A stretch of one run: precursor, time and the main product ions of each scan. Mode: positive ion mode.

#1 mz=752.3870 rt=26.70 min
    722.339   100
    752.385   59
    562.250   29
    213.124   10
    720.396   8
    532.202   5
    563.255   5
    184.073   4
    696.323   4
    737.359   3

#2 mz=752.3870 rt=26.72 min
    752.383   100
    722.315   37
    737.374   21
    562.238   20
    720.421   10
    735.365   10
    696.379   9
    695.322   5
    734.419   4
    653.476   4

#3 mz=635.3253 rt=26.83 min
    523.200   100
    219.174   79
    467.137   65
    163.112   53
    579.263   45
    271.205   39
    361.096   30
    279.114   29
    215.142   19
    635.323   19

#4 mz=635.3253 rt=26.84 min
    579.290   100
    523.230   23
    241.206   11
    271.195   6
    219.177   5
    467.258   5

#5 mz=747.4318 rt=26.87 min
    184.020   100
    729.524   11
    674.294   5
    730.569   5
    185.066   5
    562.270   4
    728.676   4
    547.432   4
    606.718   4
    687.592   4

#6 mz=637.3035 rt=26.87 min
    581.241   100
    525.178   39
    637.303   27
    393.085   17
    337.023   8
    469.114   4
    184.073   4

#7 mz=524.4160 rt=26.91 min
    507.466   100
    506.290   52
    402.253   34
    469.215   15
    468.246   15
    326.235   11
    345.418   10
    184.109   7
    401.250   6
    466.554   6

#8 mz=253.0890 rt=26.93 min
    235.249   100
    195.011   75
    211.016   65
    193.119   49
    207.157   23
    217.131   23
    176.981   14
    174.979   13
    197.114   11
    225.190   8

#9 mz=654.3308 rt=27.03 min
    637.465   100
    311.370   22
    636.302   13
    598.088   6
    569.266   4
    593.569   3

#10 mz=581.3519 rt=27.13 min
    525.196   100
    563.292   23
    526.315   15
    521.386   9
    564.358   7
    495.906   5
    545.382   5
    523.585   4
    522.675   4
    184.051   4

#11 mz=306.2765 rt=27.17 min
    306.277   100
    288.222   17
    246.130   12
    289.170   12
    265.079   3
    261.956   3
    264.047   3
    224.246   3
    236.167   2
    270.047   2

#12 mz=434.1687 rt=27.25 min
    98.984   100
    237.079   48
    210.950   17
    208.952   8
    163.059   6
    212.946   4
    211.954   3

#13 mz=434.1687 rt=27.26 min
    322.898   100
    321.945   80
    385.059   69
    320.967   55
    417.144   51
    324.918   41
    323.920   41
    416.292   38
    237.039   30
    374.255   18

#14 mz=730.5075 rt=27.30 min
    383.168   100
    399.202   38
    515.297   21
    553.328   17
    572.402   14
    487.378   14
    403.272   9
    353.280   9
    381.286   8
    355.221   8

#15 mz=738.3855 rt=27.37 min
    548.233   100
    682.366   80
    532.358   54
    681.365   14
    720.439   13
    695.416   8
    719.528   6
    229.085   5
    640.543   5
    680.548   5

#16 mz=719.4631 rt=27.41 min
    184.073   100
    191.143   70
    192.146   49
    193.149   12
    135.080   10
    185.076   9
    663.326   6
    664.332   5
    530.263   4
    149.096   3

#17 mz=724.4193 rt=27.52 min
    533.280   100
    213.125   55
    534.283   40
    532.277   37
    724.420   35
    214.128   29
    191.143   14
    192.146   7
    135.080   4

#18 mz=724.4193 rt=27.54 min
    724.425   100
    533.328   91
    532.313   35
    534.307   30

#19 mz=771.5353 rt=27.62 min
    712.620   100
    754.639   80
    184.064   79
    753.680   75
    556.416   67
    715.420   31
    564.606   30
    711.579   28
    686.337   27
    531.464   27

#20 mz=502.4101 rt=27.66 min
    467.387   100
    485.303   43
    459.361   22
    229.120   14
    313.203   12
    484.247   9
    441.400   3

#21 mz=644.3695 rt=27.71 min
    626.280   100
    627.489   84
    459.466   67
    585.368   38
    609.328   31
    559.111   31
    543.429   24
    584.323   20
    546.961   17
    568.451   16

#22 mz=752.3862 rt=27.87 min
    752.386   100
    562.251   45
    530.261   11
    709.365   9
    708.360   4
    213.124   4
    245.114   4
    695.316   3
    546.256   3
    563.254   2

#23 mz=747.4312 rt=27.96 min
    184.000   100
    730.380   33
    563.542   21
    184.957   14
    688.279   13
    731.384   11
    690.304   7
    692.362   6
    649.460   6
    364.294   5

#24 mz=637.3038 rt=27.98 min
    581.241   100
    525.179   40
    393.085   16
    637.303   16
    337.023   7
    469.116   4

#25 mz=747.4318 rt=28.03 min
    183.969   100
    729.587   21
    185.057   9
    730.656   7
    547.233   7
    687.388   7
    606.674   6
    649.557   4
    703.040   4

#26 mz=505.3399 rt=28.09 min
    487.421   100
    496.893   78
    488.366   70
    489.134   36
    469.480   22
    447.247   17
    444.868   16
    446.472   15
    411.821   9
    443.495   8

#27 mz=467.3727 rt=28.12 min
    467.379   100
    155.019   26
    449.262   20
    109.134   14
    239.244   14
    137.082   5
    407.296   4
    313.391   4
    450.343   4
    382.178   4

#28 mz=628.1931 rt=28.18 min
    439.424   100
    383.199   94
    610.273   58
    543.170   46
    584.100   32
    341.423   31
    570.260   28
    569.342   26
    553.688   26
    568.437   26

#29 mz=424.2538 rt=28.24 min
    407.241   100
    406.280   51
    415.464   10
    366.199   9
    363.932   9
    364.952   7
    383.027   7
    312.200   5
    379.817   5
    389.327   5

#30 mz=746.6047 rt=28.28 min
    183.986   100
    729.504   24
    728.478   23
    547.340   10
    605.489   8
    463.369   5
    661.221   5
    407.295   4
    726.705   4
    702.490   3

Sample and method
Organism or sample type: Homo sapiens
Instrument: LTQ Orbitrap Velos
Sample: treatment: pandemic H1N1 influenza virus (Cal04); method: lipidomics LC-MS/MS, positive mode, C18 column, LTQ Orbitrap Velos; strain: Calu-3; material: cultured lung cells, lipid extract; extract: MPLEx chloroform/methanol, organic phase (lipids); time: 36 h
Study: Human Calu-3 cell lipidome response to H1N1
